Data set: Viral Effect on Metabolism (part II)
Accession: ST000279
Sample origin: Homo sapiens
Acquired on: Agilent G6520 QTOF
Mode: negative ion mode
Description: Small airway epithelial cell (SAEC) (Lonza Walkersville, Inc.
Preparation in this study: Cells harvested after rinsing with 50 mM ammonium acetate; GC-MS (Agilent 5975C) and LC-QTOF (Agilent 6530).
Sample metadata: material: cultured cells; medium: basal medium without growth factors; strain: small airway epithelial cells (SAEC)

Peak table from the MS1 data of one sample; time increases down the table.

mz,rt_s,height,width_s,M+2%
195.041,2024,1.3e3,37,-
271.028,2027,2.3e3,5,-
448.263,2027,1.5e3,67,-
365.260,2028,1.4e3,24,-
258.924,2030,1.2e3,9,-
369.099,2031,1.4e3,19,-
263.042,2037,2.6e3,25,-
286.046,2037,1.5e3,14,-
257.048,2038,1.4e3,29,-
257.044,2039,1.3e3,18,-
347.013,2039,1.3e3,15,-
289.075,2039,1.2e3,36,-
344.991,2040,1.7e3,21,-
263.101,2041,1.4e3,50,-
235.047,2041,1.2e3,10,-
258.921,2043,1.2e3,64,-
220.066,2045,2.1e3,56,-
307.013,2046,2.2e3,130,-
271.025,2048,2.8e3,50,-
269.044,2048,2.1e3,139,-
265.030,2049,1.3e3,29,-
185.155,2050,1.2e3,13,-
176.983,2051,1.5e3,112,-
344.996,2052,1.7e3,22,-
287.101,2053,1.7e3,23,-
263.043,2054,2.5e3,26,-
208.935,2058,1.3e3,91,-
132.997,2059,1.9e3,128,-
257.047,2059,1.7e3,20,-
325.184,2060,1.5e3,61,-
269.247,2060,1.5e3,87,-
134.974,2060,1.2e3,54,-
194.985,2062,1.3e3,28,-
194.938,2063,1.7e3,12,-
197.000,2067,1.4e3,8,-
145.036,2067,1.2e3,14,-
237.092,2068,1.5e3,20,-
235.042,2068,1.4e3,16,-
289.073,2068,1.2e3,12,-
352.856,2068,1.2e3,31,-
263.103,2071,1.3e3,5,-
265.032,2072,1.2e3,18,-
432.260,2076,1.6e3,11,-
263.046,2081,2.5e3,24,-
235.001,2082,1.3e3,22,-
248.054,2084,2.1e3,50,-
461.291,2085,1.2e3,24,-
263.042,2090,2.7e3,17,-
194.986,2091,1.5e3,29,-
195.044,2092,1.2e3,16,-
